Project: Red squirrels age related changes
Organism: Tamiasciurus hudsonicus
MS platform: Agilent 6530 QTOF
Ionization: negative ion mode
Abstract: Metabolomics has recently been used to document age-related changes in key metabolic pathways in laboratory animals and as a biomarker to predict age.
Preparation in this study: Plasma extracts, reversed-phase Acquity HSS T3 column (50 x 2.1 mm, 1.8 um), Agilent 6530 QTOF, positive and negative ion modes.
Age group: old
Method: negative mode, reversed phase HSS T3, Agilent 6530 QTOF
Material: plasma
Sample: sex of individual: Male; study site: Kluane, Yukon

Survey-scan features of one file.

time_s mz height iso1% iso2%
1385 323.201 1.5e3 - -
1385 447.165 3.0e3 - -
1386 192.928 2.4e3 - -
1386 102.948 2.3e3 - -
1386 173.958 2.3e3 - -
1387 173.926 2.9e3 - -
1387 492.355 2.0e3 42 -
1387 953.539 1.9e3 - -
1387 489.211 1.8e3 30 -
1388 468.218 6.3e3 45 16
1388 363.252 5.0e3 23 -
1388 443.196 4.8e3 - -
1388 424.196 3.5e3 - -
1388 414.164 3.0e3 - -
1388 331.242 2.4e3 - -
1388 435.162 2.4e3 - -
1388 458.194 2.1e3 - -
1388 718.487 2.0e3 - -
1388 396.194 1.8e3 - -
1388 482.201 1.7e3 - -
1388 353.219 1.7e3 - -
1388 423.141 1.6e3 - -
1388 341.269 1.5e3 - -
1388 610.409 2.7e3 45 -
1388 395.193 2.5e3 - -
1388 433.230 1.7e3 - -
1389 231.931 1.5e3 - -
1389 459.327 7.1e3 35 -
1389 495.304 4.7e3 50 42
1390 163.898 4.8e3 - -
1390 119.908 3.9e3 - -
1390 165.896 1.9e3 - -
1391 173.930 4.7e3 - -
1391 494.361 1.5e3 - -
1392 587.432 8.8e3 43 -
1392 499.379 6.8e3 35 -
1392 129.936 4.2e3 - -
1392 501.392 3.1e3 40 -
1392 197.022 1.7e3 - -
1392 162.839 1.7e3 - -
1392 483.329 1.6e3 - -
1392 578.484 1.4e3 - -
1392 119.036 8.7e3 7 -
1392 637.391 7.2e3 47 -
1392 491.360 5.4e3 - -
1392 393.270 4.1e3 - -
1392 729.625 3.8e3 58 -
1392 629.552 3.5e3 - -
1392 215.032 3.0e3 - -
1392 573.450 2.0e3 - -
1392 115.921 2.0e3 - -
1392 445.322 2.0e3 - -
1392 323.292 2.0e3 - -
1392 571.433 1.9e3 - -
1392 449.315 1.8e3 - -
1392 561.417 1.8e3 - -
1392 161.045 1.7e3 - -
1392 401.266 1.6e3 - -
1392 101.024 1.5e3 - -
1392 745.509 1.5e3 - -
1393 692.492 3.5e3 - -
1393 681.493 2.1e3 - -
1393 323.192 2.0e3 - -
1393 415.131 1.5e3 - -
1393 932.750 9.2e3 70 35
1393 708.463 8.4e3 61 23
1393 470.198 6.7e3 47 -
1393 567.536 5.0e3 44 -
1393 659.436 3.7e3 48 94
1393 601.205 3.3e3 47 -
1393 409.138 3.1e3 - -
1393 685.468 3.0e3 - -
1393 693.496 2.8e3 - -
1393 442.240 2.7e3 38 -
1393 946.727 1.7e3 72 49
1393 839.470 1.7e3 - -
1393 691.514 1.6e3 - -
1393 485.278 1.5e3 - -
1394 907.726 6.0e3 58 53
1394 460.171 5.5e3 38 -
1394 411.137 4.9e3 - -
1394 684.459 3.9e3 - -
1394 441.254 2.9e3 - -
1394 719.474 2.7e3 53 -
1394 398.216 2.7e3 - -
1394 648.471 2.6e3 - -
1394 477.199 2.2e3 34 60
1394 686.462 2.2e3 58 66
1394 397.227 2.0e3 - -
1394 762.476 1.8e3 62 -
1394 727.472 1.4e3 - -
1394 669.460 4.9e3 40 47
1394 409.209 4.9e3 - -
1394 895.770 4.9e3 52 16
1394 725.491 4.0e3 54 -
1394 428.188 4.0e3 - -
1394 666.455 3.9e3 - -
1394 963.756 3.1e3 59 -
1394 667.453 2.8e3 45 -
1394 440.158 2.7e3 - -
1394 957.738 2.6e3 77 -
1394 889.753 2.5e3 61 -
1394 647.475 2.4e3 - -
1394 411.202 2.4e3 - -
1394 442.157 2.2e3 - -
1394 381.195 2.1e3 - -
1394 743.596 2.1e3 - -
1394 400.180 2.1e3 - -
1394 597.359 2.0e3 - -
1394 715.463 2.0e3 - -
1394 399.198 1.9e3 - -
1394 683.468 1.9e3 - -
1394 418.161 1.9e3 - -
1394 649.470 1.8e3 - -
1395 487.229 3.5e3 - -
1395 437.197 1.5e3 - -
1395 481.209 2.5e3 - -
1396 423.167 4.9e3 - -
1396 433.205 4.2e3 23 -
1396 593.361 2.9e3 44 -
1396 587.200 2.6e3 - -
1396 603.391 2.5e3 - -
1396 425.161 1.5e3 - -
1397 163.900 2.3e3 - -
1397 325.310 1.6e3 - -
1398 637.391 8.1e3 49 15
1398 635.410 2.1e3 50 -
1398 536.374 2.2e3 31 -
1398 720.498 2.1e3 - -
1398 409.327 1.4e3 - -
1399 457.215 9.0e3 - -
1399 377.267 8.7e3 26 10
1399 624.425 7.1e3 42 10
1399 359.295 5.6e3 35 -
1399 447.183 5.4e3 29 74
1399 438.208 5.3e3 - -
1399 428.181 4.5e3 - -
1399 345.256 4.1e3 23 45
1399 746.517 3.8e3 63 -
1399 459.210 3.7e3 36 29
1399 445.254 3.4e3 29 -
1399 355.285 3.1e3 17 -
1399 496.215 3.0e3 52 -
1399 367.239 2.6e3 25 41
1399 721.498 2.4e3 49 40
1399 410.208 2.1e3 - -
1399 437.160 2.1e3 - -
1399 627.223 1.9e3 36 -
1399 614.396 1.6e3 - -
1399 430.181 1.6e3 - -
1399 507.231 1.5e3 - -
1399 685.479 3.0e3 47 -
1399 472.205 2.6e3 39 50
1399 587.430 2.0e3 53 -
1401 433.233 2.4e3 - -
1401 568.361 1.6e3 - -
1401 650.441 2.8e3 50 -
1403 173.957 2.7e3 - -
1403 716.397 2.1e3 41 -
1403 426.208 1.5e3 - -
1403 460.203 1.5e3 - -
1403 470.232 3.8e3 - -
1403 459.326 2.3e3 - -
1403 279.233 2.2e3 - -
1403 426.205 1.7e3 - -
1403 168.030 1.6e3 - -
1404 255.232 2.9e3 23 -
1404 573.446 1.6e3 42 -
1404 161.045 1.4e3 - -
1404 134.864 2.3e3 - -
1404 953.537 1.8e3 - -
1404 165.895 1.7e3 - -
1405 495.303 1.5e3 48 -
1406 335.296 3.6e3 27 -
1407 423.348 3.7e3 30 -
1407 385.311 2.1e3 29 -
1408 583.374 3.0e3 37 43
1408 593.409 2.2e3 - -
1409 705.521 1.6e3 46 -
1409 561.380 1.5e3 40 -
1410 495.305 6.3e3 39 48
1410 591.279 4.5e3 51 -
1410 481.330 3.0e3 - -
1410 483.328 1.5e3 - -
1410 323.294 2.2e3 26 -
1410 638.440 1.6e3 - -
1411 716.491 3.9e3 46 15
1412 595.289 9.2e3 32 -
1412 102.949 2.6e3 - -
1412 929.538 1.4e3 - -
1413 609.393 2.6e3 42 50
1413 619.417 2.5e3 - -
1414 146.924 3.9e3 - -
1414 361.311 2.0e3 - -
1414 449.313 1.6e3 - -
1414 148.931 1.6e3 - -
1414 748.515 2.5e3 43 46
1414 758.541 1.8e3 44 -
1414 457.234 1.8e3 - -
1415 433.236 3.0e3 32 -
1416 846.574 1.9e3 67 27
1416 495.304 1.7e3 - -
1416 761.542 1.6e3 - -
1417 768.540 5.6e3 44 45
1417 778.567 3.0e3 43 17
1417 751.557 2.6e3 53 22
1417 732.563 1.7e3 - -
1417 136.893 4.8e3 - -
1418 813.659 2.5e3 40 45
1418 134.864 2.2e3 - -
1418 677.498 1.8e3 51 -
1418 173.958 3.6e3 - -
1418 667.471 2.4e3 43 49
1418 393.169 1.5e3 - -
1419 567.385 1.7e3 - -
1420 484.251 8.9e3 43 -
1420 459.227 4.2e3 31 45
1420 709.507 4.1e3 32 55
1420 787.523 3.8e3 49 -
1420 449.198 2.9e3 - -
1420 440.223 2.7e3 - -
1420 379.282 2.6e3 24 -
1420 474.221 1.9e3 - -
1420 451.193 1.9e3 38 43
1420 498.230 1.7e3 - -
1420 430.194 1.6e3 - -
1420 615.522 1.6e3 50 45
1420 489.216 1.6e3 42 -
1420 855.509 1.6e3 52 -
1420 629.237 1.4e3 - -
1420 749.545 3.5e3 75 -
1421 327.185 2.3e3 - -
1423 652.455 4.8e3 41 18
1424 174.956 5.0e3 - -
1424 752.544 3.9e3 49 51
1424 510.265 2.7e3 50 -
1424 485.257 1.5e3 - -
1424 493.358 1.4e3 - -
1425 763.545 3.0e3 - -
1425 772.555 4.9e3 54 18
1425 718.503 2.8e3 - -
1425 557.458 2.8e3 - -
1425 764.533 2.6e3 - -
1426 735.522 7.6e3 51 47
1426 881.523 3.7e3 57 19
1426 813.537 7.7e3 47 -
1426 803.511 2.4e3 53 52
1426 497.308 1.5e3 - -
1426 871.501 1.5e3 52 -
1427 822.530 4.4e3 70 24
1427 459.327 3.2e3 39 -
1427 653.389 2.0e3 46 44
1427 509.344 1.6e3 - -
1427 194.925 1.5e3 - -
1427 207.923 2.9e3 - -
1427 896.584 1.5e3 - -
1428 818.553 3.4e3 51 24
1428 148.932 1.7e3 - -
1428 115.955 1.5e3 - -
1428 192.928 3.6e3 - -
1428 134.886 3.4e3 - -
1428 755.548 2.6e3 52 -
1428 148.928 1.8e3 - -
1429 833.553 3.0e3 61 19
1429 348.950 2.1e3 - -
1429 182.900 1.9e3 - -
1429 750.531 3.8e3 56 53
1429 760.559 3.7e3 41 -
1429 138.895 2.4e3 - -
1429 184.898 1.4e3 - -
1429 775.558 1.4e3 54 -
1430 164.926 1.6e3 - -
1430 325.305 2.3e3 - -
1430 507.273 1.5e3 - -
1432 723.522 1.0e4 45 45
1432 798.531 3.2e3 48 18
1432 791.511 3.1e3 52 44
1432 863.542 2.1e3 - -
1432 931.501 1.4e3 44 -
1432 869.526 4.5e3 54 -
1432 763.561 4.2e3 56 -
1432 859.506 2.3e3 49 -
1432 937.512 2.1e3 55 -
1433 363.327 2.0e3 - -
1434 134.890 4.3e3 - -
1434 446.377 3.5e3 33 -
1434 153.869 1.6e3 - -
1434 606.486 2.7e3 - -
1434 102.951 2.5e3 - -
1434 159.946 1.9e3 - -
1434 316.944 1.5e3 - -
1435 163.898 6.8e3 - -
1435 119.908 5.8e3 - -
1435 423.228 3.1e3 18 -
1435 110.976 2.3e3 - -
1435 669.485 2.2e3 51 39
1435 215.034 2.0e3 - -
1435 576.474 1.8e3 49 -
1435 170.871 2.9e3 - -
1435 165.895 2.4e3 - -
1435 242.943 1.8e3 - -
1435 131.047 1.7e3 - -
1435 164.837 1.6e3 - -
1435 201.889 1.6e3 - -
1436 160.842 5.0e3 13 93
1436 134.864 3.1e3 - -
1436 132.869 2.7e3 - -
1436 172.868 2.0e3 - -
1436 386.235 1.6e3 25 -
1436 848.546 4.4e3 52 26
1436 205.840 3.2e3 - -
1436 121.905 2.1e3 - -
1436 574.461 1.7e3 46 -
1436 226.978 1.6e3 - -
1437 173.926 6.3e3 - -
1437 207.837 2.5e3 - -
1437 842.518 2.3e3 45 -
1437 180.973 2.0e3 - -
1437 544.451 1.7e3 39 -
1437 203.885 1.5e3 - -
1437 774.530 7.9e3 49 21
1437 734.537 7.9e3 48 48
1437 129.936 5.7e3 - -
1437 565.370 2.1e3 43 54
1437 764.514 1.9e3 53 -
1437 376.925 1.6e3 39 -
1438 362.946 5.8e3 32 14
1438 786.546 2.7e3 49 25
1439 203.972 2.7e3 - -
1439 882.505 5.2e3 44 42
1439 954.509 2.2e3 - -
1439 759.566 2.1e3 - -
1439 910.495 1.5e3 65 35
1440 736.497 7.9e3 51 -
1440 960.519 6.5e3 54 19
1440 173.959 5.6e3 - -
1440 218.954 3.4e3 - -
1440 348.947 3.2e3 - -
1440 950.490 2.5e3 51 46
1440 804.486 1.5e3 48 -
1441 231.932 4.0e3 - -
1441 134.891 2.6e3 - -
1441 806.595 1.6e3 - -
1441 428.186 1.6e3 - -
1441 283.264 1.5e3 - -
1441 796.573 1.5e3 - -
1441 433.232 1.4e3 - -
1442 352.918 2.0e3 - -
1442 481.332 1.8e3 40 -
1442 487.305 1.6e3 28 -
1442 138.896 1.6e3 - -
1442 746.538 1.5e3 - -
1442 182.900 1.5e3 - -
1442 661.439 1.4e3 - -
1442 383.353 1.9e3 - -
1442 255.233 1.8e3 - -
1443 898.559 4.0e3 49 -
1443 854.556 2.9e3 55 21
1443 164.924 1.7e3 - -
1443 735.562 1.5e3 - -
1443 735.553 1.5e3 - -
1444 790.522 3.0e3 49 49
1444 873.515 1.8e3 - -
1444 883.540 6.5e3 53 -
1444 805.527 4.4e3 - -
1444 802.552 2.8e3 32 -
1444 858.522 2.7e3 - -
1444 807.525 2.2e3 - -
1444 712.494 1.4e3 54 -
1445 836.542 1.6e3 50 -
1445 710.666 1.6e3 53 -
1445 834.524 3.9e3 38 -
1445 580.495 2.6e3 39 -
1445 820.563 1.9e3 53 -
1445 501.452 1.8e3 36 -
1446 720.519 9.9e3 44 11
1446 687.544 2.9e3 38 16
1446 681.529 1.6e3 42 -
1446 877.528 2.8e3 57 -
1446 507.273 2.4e3 33 -
1446 895.501 1.4e3 43 53
1447 786.512 3.1e3 49 -
1447 610.506 2.0e3 43 -
1447 863.560 2.0e3 - -
1447 643.555 7.5e3 43 48
1447 864.541 2.1e3 56 45
1447 945.513 1.8e3 - -
1448 942.542 2.2e3 58 21
1448 163.898 2.7e3 - -
1449 812.546 7.5e3 45 -
1449 590.492 4.7e3 43 45
1449 348.950 2.0e3 - -
1449 119.908 1.9e3 - -
1449 134.891 1.5e3 - -
1449 986.536 4.0e3 52 -
1449 362.946 3.3e3 - -
1449 908.519 2.8e3 60 -
1449 980.515 1.5e3 58 -
1450 936.510 1.6e3 60 -
1451 598.506 3.6e3 37 -
